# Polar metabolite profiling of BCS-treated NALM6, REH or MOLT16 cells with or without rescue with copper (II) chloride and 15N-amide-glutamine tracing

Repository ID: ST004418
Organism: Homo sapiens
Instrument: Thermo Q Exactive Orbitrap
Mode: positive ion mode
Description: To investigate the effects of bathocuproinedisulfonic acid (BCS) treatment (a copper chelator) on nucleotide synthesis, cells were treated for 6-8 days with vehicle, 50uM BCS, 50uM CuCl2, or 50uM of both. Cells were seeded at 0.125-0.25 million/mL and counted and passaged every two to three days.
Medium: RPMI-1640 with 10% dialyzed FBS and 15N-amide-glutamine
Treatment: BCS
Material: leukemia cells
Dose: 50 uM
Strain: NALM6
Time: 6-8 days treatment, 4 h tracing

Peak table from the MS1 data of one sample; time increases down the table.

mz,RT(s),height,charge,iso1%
143.045,437,1.7e5,-,-
559.996,437,1.2e5,-,-
385.086,437,9.5e4,-,-
417.113,437,8.4e4,-,-
353.117,437,7.3e4,-,-
176.128,437,7.0e4,-,-
145.134,437,6.9e4,-,-
168.085,437,6.9e4,-,-
75.076,438,7.0e5,-,-
538.005,438,4.2e5,-,-
387.102,438,4.1e5,1,19
244.081,438,4.0e5,-,-
88.112,438,2.0e5,-,-
241.117,438,1.9e5,-,-
121.040,438,1.7e5,-,-
277.054,438,1.2e5,-,-
233.065,438,1.2e5,-,-
307.112,438,1.2e5,-,-
373.122,438,1.1e5,-,-
258.071,438,1.1e5,-,-
329.096,438,1.0e5,-,-
248.112,438,8.7e4,-,-
602.995,438,8.7e4,-,-
778.510,438,8.6e4,-,-
241.081,438,8.4e4,-,-
423.048,438,8.3e4,-,-
409.084,438,8.0e4,-,-
476.036,438,7.8e4,-,-
231.061,438,7.7e4,-,-
209.153,438,7.5e4,-,-
363.138,438,6.2e4,-,-
304.101,438,5.9e4,-,-
154.050,440,2.0e5,-,-
421.144,440,1.7e5,-,-
286.054,440,9.2e4,-,-
151.050,440,7.9e4,-,-
288.070,440,6.9e4,-,-
431.091,440,6.5e4,-,-
272.075,441,3.9e5,1,13
184.061,441,3.8e5,-,-
328.062,441,2.9e5,-,-
425.139,441,2.4e5,-,-
199.072,441,1.8e5,-,-
434.127,441,1.7e5,-,-
137.035,441,1.7e5,-,-
391.096,441,1.2e5,-,-
377.117,441,1.2e5,-,-
347.095,441,1.1e5,-,-
121.088,441,9.9e4,-,-
640.033,441,8.8e4,-,-
211.071,441,7.9e4,-,-
319.081,441,7.6e4,-,-
326.106,441,7.0e4,-,-
176.038,441,6.8e4,-,-
163.075,441,6.8e4,-,-
165.066,441,6.8e4,-,-
135.102,441,6.4e4,-,-
74.096,443,7.2e5,-,-
155.045,443,5.0e5,-,-
278.099,443,2.3e5,-,-
136.039,443,1.8e5,-,-
399.102,443,1.5e5,-,-
438.123,443,1.2e5,-,-
244.092,443,1.0e5,-,-
539.008,443,9.7e4,-,-
359.253,443,8.6e4,-,-
319.064,444,4.3e5,-,-
320.076,444,2.8e5,-,-
341.046,444,1.7e5,-,-
175.090,444,9.8e4,-,-
281.139,444,8.4e4,-,-
293.086,444,7.9e4,-,-
154.098,444,7.3e4,-,-
100.076,444,6.3e4,-,-
348.091,444,6.2e4,-,-
384.151,446,5.8e5,1,11
632.967,446,1.0e5,-,-
122.072,446,8.4e4,-,-
176.092,446,7.6e4,-,-
102.128,446,6.4e4,-,-
293.097,447,3.2e5,-,-
194.103,447,2.0e5,-,-
174.998,447,1.6e5,-,-
463.088,447,1.1e5,-,-
207.061,447,6.4e4,-,-
160.097,447,5.9e4,-,-
83.060,448,8.0e5,-,-
192.087,448,6.6e5,-,-
485.070,448,1.3e5,-,-
189.123,448,1.1e5,-,-
440.942,448,8.8e4,-,-
366.051,448,8.0e4,-,-
536.166,448,7.9e4,-,-
308.133,450,4.1e5,-,-
228.050,450,2.5e5,-,-
113.035,450,2.3e5,-,-
183.029,450,1.7e5,-,-
786.159,450,1.7e5,-,-
389.030,450,1.6e5,-,-
221.065,450,7.2e4,-,-
295.210,450,6.4e4,-,-
506.257,450,6.3e4,-,-
391.122,450,6.1e4,-,-
191.105,451,7.2e5,-,-
119.049,451,5.3e5,-,-
367.048,451,3.7e5,-,-
289.071,451,3.3e5,-,-
141.018,451,2.0e5,-,-
118.065,451,1.6e5,-,-
113.023,451,1.4e5,-,-
453.173,451,1.2e5,-,-
129.092,451,1.1e5,-,-
421.036,451,1.1e5,-,-
349.037,451,9.4e4,-,-
703.007,451,9.3e4,-,-
194.113,451,8.5e4,-,-
91.054,451,7.6e4,-,-
271.061,451,7.3e4,-,-
311.086,451,7.3e4,-,-
206.102,453,7.9e5,1,10
127.076,453,7.8e5,-,-
156.074,453,6.9e5,-,-
147.044,453,6.2e5,-,-
321.128,453,3.4e5,-,-
144.096,453,2.8e5,-,-
173.082,453,2.7e5,-,-
155.034,453,2.1e5,-,-
381.044,453,2.0e5,-,-
143.034,453,2.0e5,-,-
173.045,453,1.9e5,-,-
279.070,453,1.7e5,-,-
499.067,453,1.6e5,-,-
120.045,453,1.5e5,-,-
212.103,453,1.4e5,-,-
149.044,453,1.4e5,-,-
555.110,453,1.3e5,-,-
366.137,453,9.5e4,-,-
318.117,453,9.4e4,-,-
240.050,453,9.0e4,-,-
326.083,453,7.4e4,-,-
233.113,453,7.0e4,-,-
202.180,453,6.7e4,-,-
155.071,453,6.6e4,-,-
319.019,453,6.4e4,-,-
187.072,454,8.0e5,1,8
197.045,454,4.7e5,-,-
209.044,454,3.6e5,-,-
390.119,454,3.0e5,-,-
301.031,454,2.1e5,-,-
399.145,454,1.3e5,-,-
188.092,454,8.5e4,-,-
87.044,454,8.4e4,-,-
518.257,454,8.1e4,-,-
203.056,454,7.6e4,-,-
300.069,454,7.0e4,-,-
73.028,454,7.0e4,-,-
71.013,454,6.4e4,-,-
179.034,454,6.3e4,-,-
229.154,456,2.1e5,-,-
263.064,456,1.4e5,-,-
389.119,456,1.3e5,-,-
377.087,456,1.2e5,-,-
399.068,456,1.2e5,-,-
117.068,456,8.1e4,-,-
304.084,456,6.9e4,-,-
181.050,456,5.9e4,-,-
227.055,457,6.6e5,-,-
153.066,457,3.4e5,-,-
150.076,457,1.9e5,-,-
152.057,457,9.3e4,-,-
304.101,457,7.0e4,-,-
98.071,459,6.5e5,-,-
457.303,459,1.1e5,-,-
198.076,459,9.0e4,-,-
217.082,460,8.2e5,1,10
201.051,460,5.7e5,1,9
498.084,460,6.0e4,-,-
302.086,462,1.5e5,-,-
406.122,462,1.3e5,-,-
435.206,462,6.5e4,-,-
142.086,462,6.4e4,-,-
163.098,462,6.3e4,-,-
293.105,463,1.0e5,-,-
208.103,463,8.2e4,-,-
148.097,465,8.0e4,-,-
116.075,465,7.4e4,-,-
130.086,465,6.6e4,-,-
191.103,466,7.3e5,-,-
286.054,466,2.4e5,-,-
170.045,466,9.3e4,-,-
184.108,466,6.3e4,-,-
233.113,466,5.8e4,-,-
426.123,468,1.1e5,-,-
308.036,468,8.8e4,-,-
405.112,468,7.9e4,-,-
224.039,468,5.8e4,-,-
404.128,469,3.5e5,-,-
89.035,469,2.9e5,-,-
270.119,469,8.1e4,-,-
113.107,469,7.3e4,-,-
